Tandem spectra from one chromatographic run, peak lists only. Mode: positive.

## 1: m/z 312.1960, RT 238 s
213.0922 / 100
214.0945 / 26
185.0947 / 17
195.0783 / 9
198.0671 / 5
183.0802 / 5
170.0763 / 3

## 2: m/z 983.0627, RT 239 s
922.0051 / 100
436.2265 / 23
539.8463 / 22
923.0118 / 18
404.1369 / 18
669.9565 / 16
801.5604 / 15
546.3386 / 15
778.4482 / 15
665.8427 / 14
871.4249 / 13
408.8335 / 13
355.0647 / 12
903.9381 / 12
736.0850 / 12
878.2943 / 12
616.1429 / 12
318.9183 / 11
504.9765 / 11
642.8976 / 11
563.5002 / 10
434.0668 / 10
875.9638 / 10
412.0876 / 10
549.9519 / 10
759.4876 / 9
663.5867 / 8
814.1331 / 8

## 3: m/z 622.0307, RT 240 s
622.0279 / 100
478.9464 / 17
529.3000 / 17
337.9310 / 15
343.2109 / 14
368.7736 / 14
190.9772 / 13
388.9602 / 13
511.2486 / 12
492.2188 / 11
478.9772 / 11
311.9705 / 10
501.8769 / 9
539.9928 / 9
413.4947 / 9
409.9224 / 9
516.8909 / 9
292.9234 / 9
490.8123 / 9
373.9631 / 8
525.2371 / 8
561.2870 / 8
542.0065 / 8
455.9771 / 8
510.1204 / 8
618.2407 / 7
514.7806 / 7
426.9588 / 6

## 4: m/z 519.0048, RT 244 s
395.4800 / 100
442.4880 / 92
433.4769 / 80
451.4965 / 57
231.1655 / 54
387.2158 / 43
377.9851 / 41
341.2263 / 37
485.0371 / 36
354.8835 / 32
480.1475 / 31
464.8523 / 31
424.9748 / 30
370.0273 / 28
338.3315 / 28
500.2149 / 28
280.9989 / 27
362.9310 / 27
285.9272 / 27
443.9925 / 26
309.0164 / 25
282.8580 / 25
418.0451 / 25
482.1335 / 24
386.9792 / 23
406.2252 / 23
276.9182 / 21
282.1242 / 21

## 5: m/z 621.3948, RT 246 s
247.1232 / 100
218.1204 / 81
405.4431 / 77
469.9841 / 74
198.9899 / 66
403.1996 / 66
407.0306 / 66
432.8390 / 58
388.8867 / 50
339.1997 / 49
438.9471 / 48
517.2503 / 47
544.8599 / 47
343.7945 / 42
283.1067 / 41
533.0940 / 38
470.7399 / 37
415.2010 / 35
584.6744 / 35
540.0016 / 34
603.2034 / 32
482.9793 / 32
611.0093 / 24

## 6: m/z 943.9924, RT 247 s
943.9892 / 100
672.9048 / 10
753.0659 / 10
901.9902 / 10
587.7322 / 9
389.9171 / 9
431.5099 / 8
744.2468 / 8
690.8538 / 7
805.1837 / 7
724.5215 / 7
442.4861 / 7
652.0869 / 6
582.2793 / 6
730.9495 / 6
744.9395 / 6
775.8992 / 6
562.9449 / 6
359.1465 / 6
776.8732 / 6
596.9440 / 6
676.6356 / 6
627.0302 / 5
788.9378 / 5
616.7694 / 5
799.9184 / 5
698.8853 / 5
902.0323 / 5

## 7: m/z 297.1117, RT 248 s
297.1147 / 100
242.1335 / 13
166.0629 / 11
164.0504 / 11
256.2647 / 9
263.9979 / 9
209.0788 / 9
283.0263 / 8
237.0446 / 8
202.0833 / 8
181.0209 / 7
280.1389 / 6
216.1280 / 6
184.8871 / 5
213.1105 / 5

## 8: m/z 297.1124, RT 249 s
297.1142 / 100
166.0651 / 19
108.9231 / 19
174.8806 / 9
244.0468 / 9
240.9275 / 9
201.0087 / 9
263.1229 / 8
218.1605 / 8
223.9205 / 8
279.0898 / 5
285.0103 / 5
226.0753 / 3
261.1063 / 3

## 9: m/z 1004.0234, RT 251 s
943.9919 / 100
945.0049 / 31
818.8092 / 14
553.5013 / 11
812.8088 / 10
652.8988 / 9
995.9055 / 9
880.1859 / 9
574.7598 / 9
744.6938 / 9
434.9160 / 8
835.5588 / 8
652.6138 / 8
833.5418 / 8
946.0656 / 8
681.7700 / 7
535.7034 / 7
773.9706 / 7
956.9882 / 7
745.7914 / 7
965.5681 / 7
555.0184 / 6
700.6525 / 6
846.8862 / 6
710.6576 / 6
944.1033 / 6
469.1738 / 6
486.7506 / 6

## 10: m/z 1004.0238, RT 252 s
943.9916 / 100
675.8511 / 22
267.2124 / 18
628.0540 / 17
820.9597 / 16
708.6181 / 16
901.1701 / 16
426.8620 / 15
763.4682 / 15
463.0899 / 14
945.0046 / 14
689.0956 / 14
652.8677 / 13
778.9131 / 13
784.0691 / 13
845.0801 / 12
620.6378 / 11
929.3287 / 11
727.8251 / 10
768.1920 / 10
745.9323 / 10
588.6860 / 10
951.0334 / 10
448.1033 / 10
724.1034 / 9
751.4506 / 9
477.0008 / 9
770.6515 / 8

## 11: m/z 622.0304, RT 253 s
622.0308 / 100
540.0128 / 14
373.2303 / 14
305.9998 / 12
545.0056 / 12
572.4760 / 10
235.9314 / 10
500.9904 / 9
550.9711 / 9
424.8567 / 9
494.8117 / 9
544.4699 / 9
413.9856 / 8
439.9085 / 8
342.9845 / 8
512.9077 / 8
458.8129 / 8
492.0268 / 8
490.0539 / 7
294.1465 / 7
339.0424 / 7
345.8947 / 7
455.9902 / 7
302.9515 / 7
528.0195 / 7
477.9902 / 6
534.2927 / 6
582.4881 / 6

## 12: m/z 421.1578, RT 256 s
225.0888 / 100
197.0977 / 41
278.9973 / 23
378.8574 / 21
196.0916 / 18
227.0955 / 18
262.9301 / 17
183.0751 / 15
223.0467 / 15
248.0695 / 15
201.0354 / 15
327.1233 / 15
373.1353 / 14
270.0544 / 14
226.1119 / 13
325.0331 / 13
315.1159 / 13
179.0873 / 13
419.2343 / 13
181.0651 / 12
331.1253 / 12
341.1556 / 12
188.9166 / 11
337.1078 / 11
178.0758 / 11
270.1519 / 11
202.9677 / 10
421.1611 / 10

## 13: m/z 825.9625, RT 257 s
825.9666 / 100
822.0297 / 37
672.2443 / 26
770.7029 / 24
691.0114 / 21
461.8425 / 21
547.6332 / 21
266.8101 / 18
243.9548 / 18
639.7325 / 18
485.1183 / 17
560.7756 / 17
611.1985 / 17
451.1047 / 17
623.0067 / 17
417.9507 / 16
539.5112 / 16
790.2538 / 15
313.2765 / 14
483.0379 / 14
809.0005 / 14
259.0789 / 14
503.2495 / 13
563.0017 / 13
578.7748 / 13
411.0310 / 12
617.1951 / 12
452.8600 / 11

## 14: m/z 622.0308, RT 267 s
622.0291 / 100
540.0186 / 25
528.9868 / 14
229.1251 / 12
393.9768 / 12
357.2190 / 11
416.9626 / 10
417.0688 / 9
474.9066 / 9
401.4551 / 8
324.7957 / 8
407.0668 / 8
470.3705 / 7
613.3470 / 7
477.9817 / 7
543.0955 / 7
298.1043 / 6
523.9782 / 6
323.0566 / 6
611.3575 / 6
368.9017 / 6
479.9998 / 6
605.1415 / 6
464.0853 / 5
332.1658 / 5
473.0900 / 5
445.1425 / 5
290.8824 / 5

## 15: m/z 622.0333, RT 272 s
622.0272 / 100
455.9783 / 15
539.9996 / 15
350.9394 / 14
416.8730 / 14
230.9716 / 14
242.8805 / 14
620.2393 / 14
472.9110 / 13
345.0126 / 13
522.6959 / 13
412.8816 / 13
477.0054 / 12
249.1166 / 12
285.9067 / 12
439.9185 / 12
211.0734 / 11
457.0776 / 11
319.1526 / 11
372.9595 / 11
433.9979 / 10
297.1647 / 10
438.0523 / 10
477.9565 / 10
446.7607 / 10
458.8909 / 10
227.9587 / 9
558.0135 / 9

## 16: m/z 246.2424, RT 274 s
246.2409 / 100
228.2321 / 44
202.2168 / 34
204.0727 / 19
230.0891 / 14
175.0961 / 13
228.0919 / 13
229.0691 / 8
236.0583 / 8

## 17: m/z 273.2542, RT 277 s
212.2025 / 100
215.1156 / 17
237.0945 / 15
239.1001 / 11
256.1316 / 11
255.0405 / 11
197.0920 / 6
229.0873 / 5

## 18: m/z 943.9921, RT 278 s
943.9910 / 100
482.9022 / 12
498.4989 / 10
677.3057 / 10
419.9356 / 10
565.4913 / 10
512.3717 / 9
657.9548 / 9
349.9578 / 9
598.9399 / 9
793.7692 / 9
359.1946 / 8
474.0049 / 8
905.0203 / 8
581.2216 / 8
691.9615 / 8
377.0847 / 7
725.0289 / 7
577.2676 / 7
568.0897 / 7
789.9935 / 7
819.0025 / 7
518.7813 / 6
869.3480 / 6
901.8995 / 6
929.0474 / 6
338.7718 / 6
464.8314 / 6

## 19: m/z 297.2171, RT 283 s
195.1518 / 100
178.1200 / 35
196.1545 / 22
229.0962 / 15
207.9736 / 9
215.0902 / 8
261.0996 / 7
274.8352 / 7
237.1331 / 6
288.9890 / 6
178.0707 / 4

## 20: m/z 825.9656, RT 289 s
825.9670 / 100
388.7509 / 20
581.9371 / 20
270.9108 / 17
434.7916 / 16
387.0261 / 16
506.9587 / 15
822.9930 / 15
632.6290 / 15
822.0382 / 15
585.5380 / 14
600.1447 / 14
360.1586 / 14
209.0477 / 13
299.9988 / 13
664.1354 / 13
224.9432 / 13
716.6581 / 13
226.9291 / 13
358.0021 / 13
434.1989 / 13
823.0583 / 13
327.0363 / 12
554.7886 / 12
293.1758 / 12
427.1938 / 12
640.6481 / 12
275.0348 / 12

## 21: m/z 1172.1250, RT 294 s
251.1289 / 100
943.9849 / 34
945.0366 / 20
256.1369 / 19
927.2180 / 15
375.2344 / 14
437.9752 / 13
925.3292 / 13
486.1323 / 12
252.1383 / 12
498.8467 / 12
824.7710 / 11
1084.9158 / 11
541.3332 / 11
1047.6300 / 10
1132.8739 / 10
653.3331 / 10
357.2212 / 9
960.1584 / 9
1169.4227 / 9
962.1900 / 9
871.1631 / 9
253.1346 / 9
545.0378 / 8
579.8699 / 8
616.8967 / 8
1119.8451 / 8
753.9962 / 8

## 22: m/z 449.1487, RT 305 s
393.0857 / 100
337.0270 / 77
338.0236 / 45
186.9639 / 23
242.9708 / 21
265.9759 / 20
276.8935 / 19
394.0868 / 16
322.1789 / 16
331.2053 / 16
225.1016 / 15
330.1138 / 14
257.0943 / 14
169.9952 / 13
331.1626 / 12
260.9889 / 11
447.2960 / 11
355.2137 / 10
393.2053 / 10
388.2819 / 10
384.9350 / 10
337.2144 / 9
386.9899 / 7
194.1134 / 6
346.2686 / 6

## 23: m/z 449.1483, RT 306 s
337.0231 / 100
393.0792 / 34
411.1030 / 11
338.0238 / 9
229.0291 / 8
346.1915 / 8
394.0782 / 8
301.0040 / 8
278.9860 / 7
256.9439 / 7
379.0047 / 7
373.1630 / 6
394.1075 / 6
362.0901 / 6
261.0068 / 6
359.0197 / 5
216.0973 / 5
239.0429 / 5
447.3032 / 5
323.2233 / 5
339.2294 / 4
303.9791 / 4
386.2515 / 4
431.1604 / 4

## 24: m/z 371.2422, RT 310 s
371.2398 / 100
329.1868 / 34
369.2971 / 16
249.0963 / 12
279.0278 / 12
277.1004 / 11
244.9257 / 10
345.2201 / 10
313.2023 / 9
222.2802 / 5

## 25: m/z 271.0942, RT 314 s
240.2332 / 100
241.2377 / 23
181.1021 / 13
170.9941 / 10
226.9300 / 9
254.2441 / 9
194.8616 / 7
183.1787 / 7
240.7899 / 3

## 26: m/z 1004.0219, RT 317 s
943.9932 / 100
767.7421 / 12
559.1036 / 11
853.3839 / 11
996.0026 / 11
520.9271 / 10
585.7785 / 10
509.1909 / 10
802.6646 / 9
255.0942 / 9
897.2258 / 9
174.1003 / 9
597.9395 / 8
893.1999 / 8
910.7912 / 8
515.7276 / 8
545.5746 / 8
753.9562 / 8
891.8981 / 8
461.1362 / 8
716.6945 / 8
777.1113 / 7
874.1544 / 7
630.0094 / 7
729.1953 / 7
773.7603 / 7
868.9860 / 7
493.0850 / 7

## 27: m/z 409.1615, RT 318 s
409.1599 / 100
290.1829 / 7
220.0214 / 7
350.2401 / 5
313.2103 / 4
361.0663 / 4
313.1244 / 4
263.0997 / 4
373.1926 / 4
349.2040 / 4
361.0235 / 4
255.0044 / 3
291.0104 / 3
353.0770 / 3
195.1063 / 3
295.0509 / 3
304.9943 / 3
213.1145 / 3
270.8560 / 3
308.2011 / 3
405.1461 / 3
192.0952 / 2

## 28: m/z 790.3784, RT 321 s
409.1608 / 100
387.1801 / 46
267.1222 / 33
388.1815 / 14
316.1190 / 9
389.2217 / 9
447.0589 / 7
643.5379 / 7
627.9600 / 7
215.0704 / 6
690.0177 / 6
570.9999 / 6
596.9670 / 6
546.0873 / 6
718.0302 / 6
270.9798 / 6
369.1719 / 6
503.0763 / 6
594.0552 / 6
249.9724 / 6
749.9706 / 5
605.8785 / 5
653.5745 / 5
602.0151 / 5
624.7409 / 5
268.1243 / 5
404.2113 / 5
421.1539 / 5

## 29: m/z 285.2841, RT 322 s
240.2282 / 100
241.2381 / 22
202.9945 / 17
219.1177 / 14
183.1721 / 14
176.8933 / 12

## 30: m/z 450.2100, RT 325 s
390.1876 / 100
450.2109 / 68
330.1672 / 57
188.1439 / 37
391.1883 / 27
331.1720 / 20
447.2890 / 18
270.1555 / 12
186.1243 / 12
252.0742 / 11
235.1730 / 11
243.1532 / 10
383.0190 / 9
173.1002 / 9
373.1532 / 9
321.8406 / 9
362.2035 / 9
341.2314 / 8
244.1394 / 8
393.1730 / 8
394.7646 / 7
318.2539 / 7
362.8268 / 7
357.0355 / 7
433.3116 / 7
324.9797 / 6
409.7876 / 6
342.2427 / 6

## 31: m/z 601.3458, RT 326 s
249.0622 / 100
350.2657 / 82
206.0218 / 45
473.2824 / 32
374.0361 / 25
490.0563 / 23
332.2591 / 22
359.2097 / 19
455.2714 / 18
395.1667 / 18
316.0881 / 17
300.0162 / 16
423.1654 / 16
431.0268 / 16
448.2368 / 16
295.2313 / 16
394.9464 / 16
499.1963 / 15
214.9093 / 15
231.0570 / 15
238.1141 / 15
217.0801 / 15
375.2923 / 15
304.9061 / 14
375.2112 / 14
430.2282 / 14
431.2391 / 14
452.2238 / 14

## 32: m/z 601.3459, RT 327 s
350.2717 / 100
206.0239 / 45
320.1257 / 32
430.2375 / 22
231.0505 / 18
565.4875 / 17
240.0296 / 16
562.2420 / 16
337.0982 / 16
565.9647 / 16
333.2338 / 16
232.0365 / 16
487.0335 / 15
212.1114 / 15
474.3005 / 15
431.2370 / 15
259.0883 / 14
332.2794 / 14
268.0459 / 14
418.1324 / 14
431.9478 / 13
207.0194 / 12
333.2681 / 12
332.8237 / 11
267.9211 / 11
363.2285 / 11
171.1206 / 10
414.0807 / 10

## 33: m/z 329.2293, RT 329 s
329.2309 / 100
211.0612 / 8
247.1303 / 6
233.0919 / 6
251.0285 / 6
224.0388 / 6
285.0808 / 6
247.0783 / 6
246.1278 / 5
313.2035 / 4
308.0161 / 4

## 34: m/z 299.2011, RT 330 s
299.2004 / 100
240.2329 / 34
284.1818 / 12
197.1301 / 9
214.1051 / 9
211.1508 / 9
225.0367 / 7
259.0290 / 7
239.2001 / 7
238.1711 / 6
278.8847 / 6
269.2144 / 6
198.1343 / 5
240.0649 / 5
253.1935 / 5
185.1264 / 5
241.0173 / 4
196.1729 / 4
207.1277 / 4
199.1089 / 4
217.1226 / 4
223.1494 / 4
254.1990 / 4
177.0499 / 3
240.1719 / 3

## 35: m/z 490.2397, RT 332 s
430.2186 / 100
310.1692 / 33
370.2043 / 29
371.2054 / 24
183.1124 / 20
221.9814 / 16
362.0408 / 16
246.1956 / 15
349.1285 / 13
186.9190 / 12
341.1613 / 12
362.1563 / 12
331.8982 / 11
417.0072 / 11
415.0262 / 11
309.1391 / 11
260.1631 / 10
267.9496 / 10
463.1628 / 10
361.8114 / 9
374.1509 / 9
431.2119 / 8
251.1558 / 7
431.2790 / 6
348.2083 / 5

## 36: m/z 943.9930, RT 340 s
943.9805 / 100
398.8669 / 15
536.2381 / 15
546.7360 / 15
307.0225 / 14
789.9861 / 14
795.4285 / 14
648.2031 / 13
805.1927 / 12
385.0342 / 12
902.0251 / 11
378.0246 / 11
509.0215 / 11
282.2736 / 11
434.4724 / 10
728.6312 / 10
830.9568 / 10
602.9046 / 10
491.0679 / 9
885.2401 / 9
699.9584 / 8
917.4069 / 8
861.0554 / 8
757.0672 / 8
852.9858 / 8
927.1471 / 8
562.9810 / 8
619.2371 / 8

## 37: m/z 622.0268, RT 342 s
622.0306 / 100
545.1975 / 14
259.1450 / 14
460.5339 / 13
451.4769 / 12
226.9962 / 11
299.2693 / 11
405.0281 / 11
594.0475 / 11
311.9474 / 10
481.9029 / 10
432.9553 / 9
214.8867 / 9
603.2670 / 9
377.1955 / 9
421.0362 / 9
512.8024 / 9
559.1712 / 8
620.2776 / 8
437.5297 / 8
477.0417 / 7
388.8797 / 7
397.1745 / 7
431.9440 / 7
460.9466 / 7
586.1322 / 7
417.0302 / 6
489.1025 / 6

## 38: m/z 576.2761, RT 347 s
456.2378 / 100
516.2571 / 83
397.2182 / 31
336.2021 / 30
396.2265 / 25
254.1905 / 22
524.9291 / 20
399.1543 / 18
215.1675 / 18
457.2473 / 16
518.2833 / 16
460.9247 / 15
517.2566 / 15
185.0257 / 14
293.2140 / 14
517.2842 / 14
306.8757 / 13
219.2260 / 13
225.1613 / 12
314.2082 / 12
527.2267 / 12
241.1789 / 12
467.3723 / 12
317.9904 / 12
213.0911 / 11
331.1323 / 11
263.0914 / 11
466.1753 / 11

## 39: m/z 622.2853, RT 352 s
562.2647 / 100
622.2820 / 71
563.2578 / 38
502.2469 / 31
240.1748 / 22
564.2614 / 14
442.2181 / 10
241.1739 / 10
258.1946 / 10
558.0147 / 9
562.3704 / 8
539.9966 / 7
322.1731 / 7
382.2122 / 7
395.9774 / 7
242.1649 / 6
369.2042 / 6
194.1094 / 6
373.0135 / 6
311.1232 / 6
437.2054 / 5
479.0417 / 5
503.2449 / 5
211.1479 / 5
344.9753 / 5
397.0677 / 5
504.2723 / 5
471.1679 / 5

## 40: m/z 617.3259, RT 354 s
240.1735 / 100
318.2129 / 20
196.1223 / 20
506.1710 / 19
367.1398 / 18
188.1181 / 17
241.1739 / 16
305.1098 / 16
544.2952 / 16
267.1221 / 15
190.8438 / 14
324.9542 / 14
614.2688 / 13
455.2771 / 13
518.9979 / 13
352.9952 / 12
471.1577 / 12
540.0103 / 12
325.1211 / 12
440.7066 / 12
234.8714 / 12
581.3414 / 12
195.1348 / 11
289.9132 / 11
394.7856 / 11
485.1571 / 11
270.1683 / 10
195.0413 / 10

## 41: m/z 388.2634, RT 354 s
265.1625 / 100
343.2089 / 56
344.2072 / 20
339.1484 / 14
271.9559 / 13
187.1120 / 11
221.1257 / 10
237.1590 / 10
306.9696 / 10
194.0757 / 9
213.9360 / 9
334.9979 / 9
183.1137 / 9
231.9928 / 9
226.1284 / 8
379.1337 / 7
266.1575 / 7
329.2194 / 6

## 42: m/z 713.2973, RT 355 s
713.2964 / 100
653.2791 / 79
437.1856 / 31
593.2595 / 27
424.4676 / 19
311.1270 / 18
473.2131 / 18
681.3123 / 16
324.9830 / 16
330.1750 / 15
383.1375 / 15
566.2288 / 15
281.0268 / 15
512.0791 / 14
423.0645 / 14
709.7553 / 13
365.0529 / 13
293.1464 / 12
352.0812 / 12
677.2175 / 12
611.0179 / 12
271.1677 / 12
518.2363 / 12
332.7804 / 11
484.8531 / 11
467.0925 / 11
257.1543 / 10
414.0692 / 10

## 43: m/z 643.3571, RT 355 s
248.0308 / 100
266.0426 / 66
249.0642 / 62
206.0183 / 43
291.0774 / 41
284.0519 / 36
231.0517 / 35
193.0951 / 27
310.0992 / 22
168.0697 / 19
232.0339 / 19
184.0342 / 19
273.0660 / 19
274.0561 / 16
231.1596 / 14
267.0430 / 14
299.2552 / 14
437.1689 / 12
507.4865 / 12
311.1326 / 11
334.0905 / 11
206.0700 / 11
563.2003 / 11
237.9742 / 11
416.2191 / 11
571.1530 / 11
395.0279 / 10
443.0165 / 10

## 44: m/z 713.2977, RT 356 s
713.3034 / 100
653.2770 / 63
594.2656 / 28
271.1652 / 24
197.0912 / 22
348.7371 / 22
705.8294 / 22
343.1344 / 22
437.1913 / 22
475.0151 / 20
659.9534 / 20
602.9601 / 19
309.2088 / 18
327.1986 / 18
499.1247 / 18
711.4097 / 17
447.0570 / 17
474.0215 / 17
243.1395 / 17
184.0774 / 16
307.1151 / 16
242.0321 / 16
336.8326 / 16
496.3567 / 16
591.2701 / 16
303.1254 / 16
535.6221 / 16
325.1449 / 15

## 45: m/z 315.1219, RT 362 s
268.2640 / 100
269.2657 / 28
313.3194 / 15
173.0911 / 13
242.1038 / 11
256.2588 / 10
227.1745 / 10
187.1088 / 9
308.9118 / 8
269.2934 / 7
267.2422 / 6
252.9925 / 6
270.0224 / 5
212.2083 / 4
275.1589 / 3

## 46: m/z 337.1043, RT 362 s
337.1001 / 100
267.0474 / 21
256.2632 / 11
197.8923 / 10
177.1072 / 9
335.2024 / 9
234.1659 / 9
257.2639 / 9
195.0875 / 7
328.0524 / 7
259.1694 / 6
320.1953 / 6
319.1539 / 3

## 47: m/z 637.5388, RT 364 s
337.1059 / 100
249.0450 / 50
338.1132 / 25
637.5475 / 24
373.0708 / 20
240.8002 / 18
285.0668 / 18
323.1991 / 16
396.2055 / 15
327.2041 / 15
250.0463 / 14
513.1331 / 14
374.0749 / 14
384.0439 / 14
343.1840 / 13
315.9234 / 13
337.2121 / 11
409.0485 / 11
549.0975 / 11
544.9510 / 11
635.3313 / 11
473.0712 / 11
465.0070 / 10
521.3104 / 10
273.0060 / 10
545.9837 / 10
407.0669 / 9
357.1009 / 9

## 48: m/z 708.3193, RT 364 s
708.3167 / 100
648.3008 / 76
588.2661 / 32
266.1822 / 23
338.1066 / 21
267.1908 / 18
649.2969 / 18
467.0627 / 16
326.2155 / 14
391.0438 / 14
484.3000 / 12
646.9065 / 12
202.9326 / 12
525.7465 / 12
645.0004 / 11
676.2172 / 11
212.9155 / 11
589.3083 / 11
564.9910 / 11
565.1793 / 11
271.1618 / 11
310.7885 / 10
628.6384 / 10
337.1060 / 10
433.0640 / 10
381.1292 / 10
636.2252 / 10
651.3005 / 10

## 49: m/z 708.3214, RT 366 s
708.3207 / 100
648.2999 / 57
318.0526 / 18
588.2797 / 18
280.9006 / 15
456.2425 / 15
641.9583 / 15
389.1361 / 14
449.3541 / 14
640.9810 / 14
467.8271 / 13
589.2841 / 13
334.1808 / 12
448.1510 / 12
355.0479 / 12
569.1736 / 12
431.3397 / 11
632.3037 / 11
313.1003 / 11
326.2095 / 11
408.2191 / 10
493.1255 / 10
616.3220 / 10
314.7750 / 10
341.0533 / 10
409.0557 / 10
446.8798 / 10
613.0184 / 10

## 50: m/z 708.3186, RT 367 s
708.3151 / 100
588.2812 / 44
419.1613 / 42
648.2986 / 32
513.0783 / 21
327.1752 / 20
463.2104 / 18
649.3072 / 16
395.1107 / 16
621.1747 / 15
183.9946 / 15
496.0783 / 15
266.1971 / 14
418.3403 / 14
319.1514 / 13
418.9629 / 13
536.9763 / 13
378.8120 / 12
439.3139 / 12
468.2446 / 12
449.2797 / 12
493.0442 / 12
608.3592 / 12
671.3961 / 11
439.1767 / 11
529.2491 / 10
586.6796 / 10
645.0018 / 10

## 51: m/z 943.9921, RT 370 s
943.9991 / 100
813.1254 / 21
451.4815 / 21
720.1705 / 21
601.2834 / 19
714.9606 / 19
755.3187 / 18
513.1014 / 17
736.3999 / 17
765.0662 / 17
885.3696 / 17
772.9356 / 16
664.9897 / 16
841.0624 / 16
779.3059 / 15
857.1777 / 15
691.9578 / 15
794.9015 / 14
316.2151 / 14
619.2040 / 14
703.1242 / 14
808.2031 / 14
680.6697 / 13
941.3799 / 13
685.3311 / 12
768.1194 / 12
705.0074 / 12
765.3158 / 12

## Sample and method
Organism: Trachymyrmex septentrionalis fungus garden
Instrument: maXis
This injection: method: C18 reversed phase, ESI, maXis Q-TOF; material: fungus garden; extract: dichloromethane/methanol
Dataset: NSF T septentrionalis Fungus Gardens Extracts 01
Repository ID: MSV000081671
